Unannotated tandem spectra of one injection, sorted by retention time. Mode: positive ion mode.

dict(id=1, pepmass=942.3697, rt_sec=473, Mz=[942.3605,920.7979,920.4951,920.3629,843.5159,843.1201,842.9119,842.7242,842.5284,307.3268,298.1039,295.1485,284.8412,276.1515,268.1416,229.1171,211.1470,72.0844], height=[100.0,17.6,17.6,26.4,17.6,17.6,43.9,17.6,17.6,8.8,8.8,8.8,8.8,8.8,8.8,8.8,8.8,17.6])

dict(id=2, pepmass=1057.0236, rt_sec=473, Mz=[1053.8445,1052.8866,942.3605,842.7120,842.5203,588.9269,523.3373,478.3878,453.4035,415.2381,414.0076,367.1347,346.0050,344.1645,336.1709,241.0602,149.0994,140.9227], height=[66.7,66.7,100.0,100.0,66.7,33.3,33.3,33.3,33.3,33.3,33.3,33.3,33.3,33.3,33.3,33.3,33.3,33.3])

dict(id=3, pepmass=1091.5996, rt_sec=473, Mz=[1091.6102,1083.5690,1057.5934,1057.4335,1057.2369,1053.8445,732.3089,724.8851,713.6195,702.0958,643.8641,613.1749,586.4467,411.9570,391.8033,364.2966,298.7667,184.0756], height=[100.0,6.6,6.6,9.9,9.9,9.9,3.3,3.3,3.3,3.3,3.3,3.3,6.6,3.3,3.3,3.3,3.3,6.6])

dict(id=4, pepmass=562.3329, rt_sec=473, Mz=[471.7957,462.7761,382.2044,311.1822,293.9738,269.9442,269.1182,218.9431,184.0851,182.0903,180.9599,171.1192,136.0835,129.1077,102.0590,101.1072,84.0869,41.9158], height=[40.0,40.0,20.0,20.0,20.0,20.0,40.0,20.0,40.0,40.0,20.0,20.0,20.0,100.0,40.0,20.0,40.0,20.0])

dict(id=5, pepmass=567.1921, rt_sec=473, Mz=[562.8419,562.3218,550.1643,549.9929,549.1890,492.1548,438.1201,308.1058,292.0613,260.0999,243.0740,233.0630,179.0593,133.0690,131.0519,130.0547,129.1077,76.0206], height=[11.5,17.2,11.5,11.5,11.5,11.5,17.2,100.0,11.5,23.0,11.5,28.7,47.8,11.5,11.5,11.5,11.5,11.5])

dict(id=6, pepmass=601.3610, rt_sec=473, Mz=[601.3585,504.3008,503.0896,407.2469,310.1889,308.1083,213.1366,195.1259,70.0726], height=[94.9,17.2,5.9,100.0,22.8,4.4,20.1,5.9,4.4])

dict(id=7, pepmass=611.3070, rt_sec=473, Mz=[601.3481,407.2469,356.0897,318.1499,308.1107,305.0594,258.1250,240.1076,213.1264,201.0957,185.0856,184.0794,130.0531,129.0693,112.0384,101.0761,84.0482,60.0446], height=[41.2,42.3,14.7,9.8,14.7,9.8,9.8,28.9,9.8,9.8,9.8,100.0,14.7,14.7,9.8,9.8,9.8,9.8])

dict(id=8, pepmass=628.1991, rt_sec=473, Mz=[619.3815,554.8386,453.2928,436.2689,426.1280,325.2050,308.1724,243.1573,226.1232,209.1017,208.1213,198.1371,184.0832,181.1036,177.0471,148.0613,129.1044,84.0805], height=[41.4,41.4,69.1,41.4,69.1,41.4,41.4,86.2,69.1,27.6,27.6,27.6,27.6,55.3,27.6,27.6,100.0,41.4])

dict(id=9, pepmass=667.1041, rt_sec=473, Mz=[667.1069,656.3842,628.8998,628.3642,545.0930,538.0874,435.0251,360.0255,306.0814,288.0785,270.0666,243.1682,184.0870,171.1137,137.0706,136.0638,129.1029,86.1080], height=[45.7,15.5,15.5,100.0,15.5,15.5,15.5,7.7,7.7,15.5,7.7,7.7,7.7,7.7,7.7,7.7,15.5,7.7])

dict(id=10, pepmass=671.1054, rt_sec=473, Mz=[671.1094,596.0525,439.0149,397.9836,366.0208,364.0633,347.2662,332.0197,322.9659,290.9792,274.1234,272.7361,265.2109,184.0775,136.0671,124.0357,120.0859,70.0667], height=[100.0,34.1,17.0,25.6,17.0,8.5,8.5,8.5,8.5,8.5,8.5,8.5,8.5,17.0,8.5,8.5,17.0,17.0])

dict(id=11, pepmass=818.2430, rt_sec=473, Mz=[818.2546,809.9062,671.4371,671.1240,645.3484,635.1640,595.2979,430.2166,429.2232,330.1479,276.1562,223.0588,206.0665,184.0832,159.0980,104.1094,72.0856,70.0667], height=[100.0,5.6,5.6,8.4,5.6,8.4,5.6,5.6,5.6,11.2,5.6,2.8,17.6,14.0,8.4,2.8,5.6,5.6])

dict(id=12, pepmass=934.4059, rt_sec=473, Mz=[934.4005,818.5079,818.2385,772.3445,613.1992,528.2259,407.1958,389.1955,323.1705,321.0090,318.9752,312.1299,270.2930,206.0625,204.1002,184.0717,134.8763,118.1334], height=[100.0,4.8,12.1,7.3,4.8,7.3,7.3,4.8,2.4,2.4,2.4,2.4,2.4,2.4,4.8,2.4,2.4,2.4])

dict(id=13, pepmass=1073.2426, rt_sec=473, Mz=[1073.2450,1055.2273,1053.8307,1037.2716,944.1863,934.4005,664.2026,646.1877,601.1758,566.2144,517.1316,464.1497,419.1219,184.0393,182.8231,177.0321,159.0573,119.1406], height=[100.0,2.9,1.9,1.9,3.8,5.0,1.9,7.1,1.9,3.8,1.9,1.9,1.9,1.0,1.0,1.0,1.9,1.9])

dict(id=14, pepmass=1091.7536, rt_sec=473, Mz=[1091.7542,1089.9021,1088.7611,1073.2219,1016.7659,944.2036,627.3641,604.3398,572.2195,566.2043,437.7290,428.0507,419.0125,276.9625,274.8266,271.9939,247.0428,232.7906], height=[100.0,3.6,3.6,24.2,3.6,3.6,1.8,1.8,1.8,1.8,1.8,1.8,1.8,1.8,1.8,1.8,1.8,1.8])

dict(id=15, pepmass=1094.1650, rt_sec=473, Mz=[1094.1702,1092.4554,1092.3114,1092.1675,1092.0374,1091.8795,1091.7402,1091.6056,1085.5267,262.7904], height=[59.4,4.1,28.9,32.1,53.5,100.0,25.1,19.6,4.1,4.1])

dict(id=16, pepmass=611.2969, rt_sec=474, Mz=[607.3417,575.0801,574.8206,570.3345,421.1090,356.0867,355.0903,329.1575,318.1471,258.1180,240.1095,184.0830,130.0530,129.0708,120.0842,102.0589,101.0760,60.0468], height=[23.3,23.3,47.9,17.5,17.5,29.1,29.1,23.3,50.8,34.8,77.8,49.8,100.0,61.7,17.5,36.7,29.1,23.3])

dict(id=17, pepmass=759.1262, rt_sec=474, Mz=[742.1224,729.4055,729.0829,620.0491,611.5953,580.0585,579.3445,575.0734,574.8138,574.5848,508.0280,504.1330,428.0619,356.0920,281.0680,240.1095,235.0839,184.0735], height=[40.8,100.0,54.3,54.3,68.0,54.3,27.2,40.8,40.8,40.8,27.2,27.2,27.2,27.2,27.2,27.2,40.8,40.8])

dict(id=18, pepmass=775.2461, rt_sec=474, Mz=[775.2562,757.2486,721.2075,574.8173,550.1440,484.1464,421.1090,355.0797,288.0973,274.1022,256.0944,231.0482,201.8056,183.9972,177.0114,86.0962,82.0172,72.0807], height=[100.0,50.0,25.1,25.1,37.7,50.3,25.1,37.7,12.6,50.3,25.1,12.6,12.6,12.6,12.6,12.6,12.6,12.6])

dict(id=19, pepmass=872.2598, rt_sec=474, Mz=[872.2623,842.9070,842.7194,842.4990,775.4519,775.2562,702.2626,662.3633,596.8550,550.1407,233.1378,230.0304,227.1004,215.0900,211.1488,177.0376,72.0867,70.0666], height=[100.0,30.0,30.0,30.0,30.0,45.0,30.0,30.0,30.0,45.0,15.0,15.0,15.0,15.0,15.0,30.0,30.0,30.0])

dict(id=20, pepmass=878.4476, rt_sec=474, Mz=[878.4577,799.4803,767.4733,767.0490,766.8544,747.4728,746.4703,718.9335,718.4286,717.9239,672.3581,634.3596,633.3760,574.3422,373.2046,245.1422,86.0975,72.0807], height=[100.0,15.6,20.8,15.6,15.6,15.6,51.5,40.4,35.6,57.4,15.6,15.6,26.0,15.6,26.0,15.6,20.8,26.0])

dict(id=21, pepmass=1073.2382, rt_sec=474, Mz=[1073.2393,1055.2079,1054.0214,1053.8434,1042.4958,958.5768,958.3245,944.2070,933.8068,664.1874,646.1835,566.2172,464.1401,419.1157,330.0914,287.7229,184.0849,170.7938], height=[100.0,2.6,1.2,2.1,1.2,1.7,2.1,3.8,1.2,1.7,6.4,5.0,2.1,0.8,0.8,0.8,0.8,0.8])

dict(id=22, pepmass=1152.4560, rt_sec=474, Mz=[1152.4626,1135.4270,1073.2439,973.3665,811.3138,649.2487,487.1878,325.1261,163.0665], height=[6.5,23.5,6.6,31.6,56.2,76.1,100.0,70.4,3.8])

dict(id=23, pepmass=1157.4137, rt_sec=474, Mz=[1157.4106,1153.8228,1152.6154,1152.4293,1135.4554,973.3928,816.3012,811.3138,649.2523,507.2238,487.1878,325.1311,163.0629], height=[100.0,0.9,0.9,0.9,1.9,1.9,0.9,6.1,5.1,0.9,6.0,2.4,0.9])

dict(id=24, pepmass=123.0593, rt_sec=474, Mz=[123.0593,96.0466,80.0525,78.0359,53.0415,42.0342,41.0253], height=[20.0,16.6,100.0,51.9,9.7,12.2,4.9])

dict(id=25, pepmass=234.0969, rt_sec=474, Mz=[123.0593,106.0325,84.0456,83.0385,80.0512,56.0503], height=[100.0,4.4,13.1,4.9,8.2,8.9])

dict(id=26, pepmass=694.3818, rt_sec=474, Mz=[387.1683,227.0686,177.0376,154.8457,123.0593,111.0483,106.0325,84.0443,83.0424,80.0525,79.9230,78.0334,70.0690,59.0685,56.0524,52.0189,51.9024,47.0521], height=[7.9,7.9,3.9,3.9,100.0,3.9,11.8,11.8,7.9,15.8,3.9,3.9,3.9,7.9,7.9,3.9,3.9,3.9])

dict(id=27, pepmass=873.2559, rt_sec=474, Mz=[855.2291,847.9781,837.2451,814.7841,798.4436,726.1601,550.1539,492.1418,380.0530,334.0044,325.2502,252.1492,215.0034,214.0956,199.7703,193.2086,184.0754,86.0975], height=[100.0,30.9,30.9,30.9,30.9,30.9,30.9,30.9,15.4,15.4,15.4,15.4,15.4,15.4,15.4,15.4,46.3,30.9])

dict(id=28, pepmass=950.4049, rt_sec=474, Mz=[950.3924,914.4962,528.2286,510.6606,496.7919,449.7625,423.1938,414.2159,387.1572,384.0416,366.1495,337.9327,292.2820,287.1677,263.2027,184.0792,181.7793,113.9850], height=[100.0,20.0,30.0,10.0,10.0,10.0,10.0,10.0,20.0,10.0,10.0,10.0,10.0,10.0,10.0,10.0,10.0,10.0])

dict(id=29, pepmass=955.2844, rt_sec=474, Mz=[950.4141,851.4849,785.7786,785.4478,785.1012,756.1082,755.7527,755.4243,738.4135,738.0927,732.0800,709.4015,709.0834,708.7279,676.0473,652.0305,423.1967,72.0831], height=[32.2,32.2,43.0,100.0,43.0,32.2,53.7,53.7,32.2,32.2,53.7,32.2,43.0,43.0,32.2,21.5,21.5,21.5])

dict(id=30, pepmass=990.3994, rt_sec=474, Mz=[990.4132,973.3752,955.7854,955.5508,955.3901,920.1829,828.1165,811.2898,785.4360,755.7527,755.4205,709.3865,649.2523,487.1785,354.7567,325.1261,201.9973,185.1064], height=[25.9,17.2,17.2,17.2,17.2,17.2,25.9,25.9,17.2,17.2,25.9,17.2,25.9,70.7,17.2,100.0,8.6,8.6])

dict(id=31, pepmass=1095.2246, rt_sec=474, Mz=[1095.2292,1072.1852,990.9396,990.5105,966.1977,955.6768,955.5117,625.5484,615.1873,613.1882,556.3121,487.1971,415.1976,367.1613,329.1728,325.1337,163.0647,56.0439], height=[100.0,17.4,17.4,17.4,17.4,17.4,17.4,8.7,8.7,8.7,8.7,8.7,8.7,8.7,8.7,17.4,17.4,8.7])

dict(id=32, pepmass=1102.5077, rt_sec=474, Mz=[1102.5061,1095.5920,1095.4431,1095.3315,1095.1687,1094.9409,955.5421,484.2454,472.0731,438.8378,407.6862,401.9264,372.1953,275.0221,190.1093,184.0716,86.0375,63.9626], height=[100.0,17.2,17.2,25.8,34.4,17.2,17.2,8.6,8.6,8.6,8.6,8.6,8.6,8.6,8.6,8.6,8.6,8.6])

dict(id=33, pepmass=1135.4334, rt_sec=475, Mz=[1102.5248,1095.4711,1095.3082,1095.1733,973.3445,811.3298,649.2416,572.8276,487.1940,442.6941,421.1811,378.8266,367.1559,325.1210,204.0899,184.0792,163.0647,155.8827], height=[18.2,18.2,18.2,18.2,18.2,18.2,45.5,18.2,100.0,9.1,9.1,9.1,9.1,98.7,9.1,9.1,9.1,9.1])

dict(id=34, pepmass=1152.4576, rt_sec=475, Mz=[1152.4674,1135.4318,973.3752,811.2978,649.2452,487.1847,325.1261,163.0647], height=[5.0,17.7,27.7,50.3,61.0,100.0,53.4,4.0])

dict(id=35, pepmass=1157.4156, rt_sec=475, Mz=[1157.4155,1152.4818,1135.4365,973.3621,811.3058,649.2344,613.2021,489.1906,487.1785,402.7552,353.3683,351.1922,328.1308,327.1387,325.1210,289.0451,235.0063,163.0611], height=[100.0,1.7,6.4,5.5,15.3,14.4,1.7,1.7,18.9,0.8,0.8,0.8,0.8,1.7,14.9,0.8,0.8,1.7])

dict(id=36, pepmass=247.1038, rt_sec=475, Mz=[230.0796,223.1259,211.8439,202.0554,190.0726,177.0732,174.0752,173.0032,162.0560,160.0656,150.0430,149.0822,148.0664,136.0638,121.0580,84.0456,70.0667,55.0072], height=[7.4,3.7,3.7,3.7,3.7,3.7,3.2,3.2,3.7,3.7,3.7,3.7,11.0,100.0,3.7,11.0,3.7,3.7])

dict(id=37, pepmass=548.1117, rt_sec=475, Mz=[539.1180,531.0137,508.0126,486.1186,459.1552,450.0312,437.1675,432.0258,428.0651,413.0644,334.0329,330.0661,226.9312,200.9342,199.2127,184.0717,177.0415,136.0687], height=[50.0,50.0,50.0,50.0,50.0,50.0,75.0,50.0,75.0,50.0,50.0,50.0,25.0,25.0,25.0,25.0,50.0,100.0])

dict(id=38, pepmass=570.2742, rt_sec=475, Mz=[450.2429,428.0506,423.1016,408.2400,390.1997,372.2065,353.9183,307.0927,247.0516,246.1534,231.0484,204.1805,184.0870,179.0404,171.1155,159.1831,82.9566,71.0560], height=[20.8,10.4,31.3,10.4,10.4,10.4,10.4,10.4,10.4,100.0,20.8,10.4,10.4,10.4,10.4,10.4,10.4,10.4])

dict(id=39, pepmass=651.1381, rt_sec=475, Mz=[651.1306,649.1490,633.1395,577.1584,576.0920,522.0873,378.0422,355.2124,346.0494,345.2368,344.0211,296.0521,235.9338,231.0484,230.0988,189.0181,184.0736,129.0885], height=[100.0,6.4,9.6,6.4,6.4,17.7,6.4,3.2,3.2,3.2,6.4,3.2,3.2,6.4,3.2,3.2,3.2,3.2])

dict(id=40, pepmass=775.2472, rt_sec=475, Mz=[775.2451,757.2221,721.4723,721.2081,651.1557,628.1914,550.1411,522.0905,484.1406,274.1071,226.8317,206.0523,201.1195,177.0433,176.8788,126.0267,86.0975,68.0359], height=[100.0,36.2,18.1,18.1,36.2,18.1,27.1,18.1,45.3,27.1,9.1,9.1,9.1,9.1,9.1,9.1,18.1,9.1])

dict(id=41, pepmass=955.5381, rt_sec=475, Mz=[785.4445,785.1097,761.4200,757.2570,756.0894,755.7571,755.4133,738.4026,738.0856,737.7458,732.0768,709.3983,709.0615,708.7435,676.0479,675.7007,652.6987,220.9293], height=[100.0,100.0,50.0,50.0,75.0,100.0,75.0,50.0,50.0,50.0,75.0,50.0,100.0,50.0,50.0,100.0,50.0,50.0])

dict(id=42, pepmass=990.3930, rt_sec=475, Mz=[973.3497,955.9122,955.7949,955.6602,955.5385,811.3185,766.8005,755.7610,649.2457,487.1789,325.1238,316.1152,226.1190,217.1438,187.0274,184.0793,163.0648,85.0303], height=[11.9,11.9,17.8,17.8,11.9,11.9,11.9,11.9,29.7,90.7,100.0,11.9,5.9,5.9,11.9,17.8,11.9,11.9])

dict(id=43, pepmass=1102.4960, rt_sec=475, Mz=[1102.5023,1031.2556,990.5467,955.8991,955.7775,720.8646,649.2278,613.1887,555.9247,487.1789,476.7077,362.2929,354.9343,351.0055,343.8907,341.8427,325.1213,184.0812], height=[100.0,7.2,7.2,7.2,7.2,7.2,7.2,7.2,3.6,7.2,3.6,3.6,3.6,3.6,3.6,3.6,3.6,7.2])

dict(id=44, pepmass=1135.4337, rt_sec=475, Mz=[1103.0437,1102.8896,1102.4836,1102.2924,1099.2150,973.4067,908.6583,826.5285,811.3024,649.2421,614.1774,487.1851,367.1427,325.1263,184.0812,183.0892,163.0666,75.9348], height=[15.0,15.0,22.5,15.0,15.0,22.5,15.0,15.0,30.0,55.7,15.0,66.1,15.0,100.0,15.0,7.5,15.0,15.0])

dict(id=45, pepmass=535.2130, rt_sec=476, Mz=[535.2061,472.1833,454.1668,428.0535,406.1726,388.1509,277.1098,260.0953,259.1035,192.8963,168.0701,163.8914,148.0630,147.0864,136.0687,130.0531,102.0590,84.0456], height=[50.3,12.6,12.6,12.6,53.3,18.9,100.0,12.6,25.1,12.6,6.3,6.3,44.3,6.3,18.9,6.3,6.3,6.3])

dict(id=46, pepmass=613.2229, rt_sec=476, Mz=[595.1743,538.1492,484.1375,466.1227,409.1009,355.0879,235.0302,231.0505,211.0285,177.0377], height=[10.3,13.6,43.8,3.5,15.9,100.0,3.3,15.5,3.7,5.2])

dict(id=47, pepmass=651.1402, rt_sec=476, Mz=[651.1450,613.1921,595.1812,538.1525,522.0873,484.1344,466.1288,409.1065,355.0853,337.0733,322.0598,288.0784,235.0280,231.0484,211.0306,179.0498,177.0415,130.0547], height=[54.7,44.2,13.3,22.7,8.2,65.2,6.2,15.7,100.0,3.3,3.3,3.3,3.3,16.1,4.4,3.3,5.5,3.3])

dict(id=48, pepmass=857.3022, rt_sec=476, Mz=[854.7941,839.2843,832.4299,795.1873,651.1486,586.3615,484.9728,246.9500,243.1638,239.2764,234.7954,233.1187,231.1467,226.1380,204.0941,203.0334,192.1261,184.0774], height=[50.0,75.0,50.0,50.0,100.0,50.0,50.0,25.0,25.0,25.0,25.0,25.0,25.0,25.0,50.0,25.0,50.0,50.0])

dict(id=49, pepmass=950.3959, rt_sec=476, Mz=[950.3932,907.5446,857.2571,857.1008,695.5162,673.2480,654.5922,617.6757,528.2322,514.3707,412.9016,325.1314,289.1003,205.0610,188.2441,184.0793,176.9274,173.1105], height=[100.0,12.7,12.7,12.7,12.7,12.7,12.7,12.7,12.7,12.7,12.7,12.7,12.7,12.7,6.3,19.0,6.3,6.3])

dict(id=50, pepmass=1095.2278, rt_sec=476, Mz=[1095.2161,1092.4320,1091.9258,1078.6752,1077.1895,966.1592,950.5361,950.4149,936.6570,668.2035,635.1533,584.0530,583.7032,574.1272,427.2165,349.3749,184.0812,67.9872], height=[100.0,7.6,7.6,7.6,7.6,7.6,7.6,7.6,7.6,7.6,7.6,3.8,3.8,3.8,7.6,7.6,7.6,7.6])

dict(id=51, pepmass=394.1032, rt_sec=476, Mz=[377.0729,309.0686,182.0884,165.0648,97.0561,86.0376], height=[5.4,10.8,100.0,5.4,54.3,10.8])

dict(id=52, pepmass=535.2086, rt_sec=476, Mz=[535.2094,406.1614,343.1250,277.1146,259.1126,241.0973,184.0870,182.0846,168.0702,148.0681,147.0813,140.0782,130.0547,124.8761,102.0519,97.0534,85.0394,84.0470], height=[22.7,73.2,15.1,100.0,15.1,15.1,7.6,22.7,7.6,57.4,7.6,7.6,15.1,7.6,7.6,15.1,7.6,7.6])

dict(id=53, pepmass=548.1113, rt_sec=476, Mz=[548.1060,539.1017,535.2224,530.0038,487.9951,486.1373,450.0462,437.1705,432.0346,428.0565,410.0338,406.1501,334.0484,296.9597,194.0888,152.0379,147.9570,136.0671], height=[50.0,50.0,50.0,75.0,50.0,75.0,50.0,50.0,50.0,75.0,50.0,50.0,50.0,50.0,50.0,25.0,25.0,100.0])

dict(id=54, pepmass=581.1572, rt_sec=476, Mz=[240.2666,231.0527,216.9886,211.0082,198.9570,180.8616,177.0321,169.1085,162.8549,146.9518,144.0109,136.0704,115.9894,108.8571,65.8923,59.9782,53.0754,44.9948], height=[50.0,50.0,100.0,50.0,50.0,50.0,50.0,50.0,50.0,50.0,50.0,50.0,50.0,50.0,50.0,50.0,50.0,50.0])

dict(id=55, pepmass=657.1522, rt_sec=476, Mz=[657.1514,639.1513,624.6390,533.2799,528.1193,453.1193,416.9495,253.0339,240.1512,229.2490,216.9906,207.9328,196.0438,186.2307,182.0827,173.9380,171.1211,72.0796], height=[100.0,17.2,17.2,17.2,17.2,17.2,17.2,8.6,8.6,8.6,8.6,8.6,8.6,8.6,8.6,17.2,8.6,17.2])

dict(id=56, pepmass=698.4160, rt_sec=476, Mz=[698.4140,657.1298,649.3246,504.3039,312.1324,310.1913,307.9899,306.9278,305.7618,274.1351,268.1393,221.1048,189.9874,184.0832,167.8807,116.1302,72.0856,58.9207], height=[100.0,8.6,8.6,68.0,4.3,12.8,4.3,4.3,4.3,4.3,4.3,4.3,4.3,4.3,4.3,4.3,4.3,4.3])

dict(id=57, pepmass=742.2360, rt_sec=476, Mz=[742.2304,724.2194,698.3992,667.1868,613.1853,595.1710,538.1331,504.3197,484.1314,391.4529,355.0853,300.1626,241.2261,200.1024,184.0813,177.7959,162.9321,160.1741], height=[100.0,19.3,19.3,12.9,75.8,19.3,19.3,19.3,38.0,12.9,25.7,12.9,12.9,6.4,6.4,6.4,6.4,6.4])

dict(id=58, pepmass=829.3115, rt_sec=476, Mz=[811.3186,811.1025,742.2112,613.1853,517.1955,484.1407,437.2352,313.9277,312.6690,306.8465,295.1050,285.9595,257.1099,233.0952,231.0228,224.0149,184.0851,170.0308], height=[40.0,40.0,80.0,60.0,100.0,40.0,40.0,20.0,20.0,20.0,20.0,20.0,20.0,20.0,20.0,20.0,40.0,20.0])

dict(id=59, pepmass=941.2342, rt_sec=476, Mz=[879.1877,854.9998,829.4403,829.3270,828.4935,785.1099,755.4250,738.0743,709.0803,706.2054,698.3732,617.9028,269.3004,261.8026,247.2107,232.0600,219.0990,212.1222], height=[100.0,100.0,100.0,100.0,100.0,100.0,100.0,100.0,100.0,100.0,100.0,100.0,50.0,50.0,50.0,50.0,50.0,50.0])

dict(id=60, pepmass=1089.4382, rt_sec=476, Mz=[1084.5546,1081.1924,1057.2461,1048.9639,1035.1543,1034.9645,1034.8016,941.5108,941.3901,941.2305,939.1406,927.4026,725.1576,562.2019,528.2194,524.8785,202.8753,201.9915], height=[66.6,66.6,66.6,66.6,66.6,100.0,66.6,66.6,66.6,100.0,66.6,66.6,66.6,66.6,100.0,66.6,33.3,33.3])

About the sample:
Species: Homo sapiens
Mass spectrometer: ABI Sciex 6600 TripleTOF
Genotype: wild type
Strain: MCF-7
Material: breast cancer cells
Sample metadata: chromatography: Reversed phase; ACQUITY UPLC BEH Amide (100 x 2.1mm,1.7um)
Study: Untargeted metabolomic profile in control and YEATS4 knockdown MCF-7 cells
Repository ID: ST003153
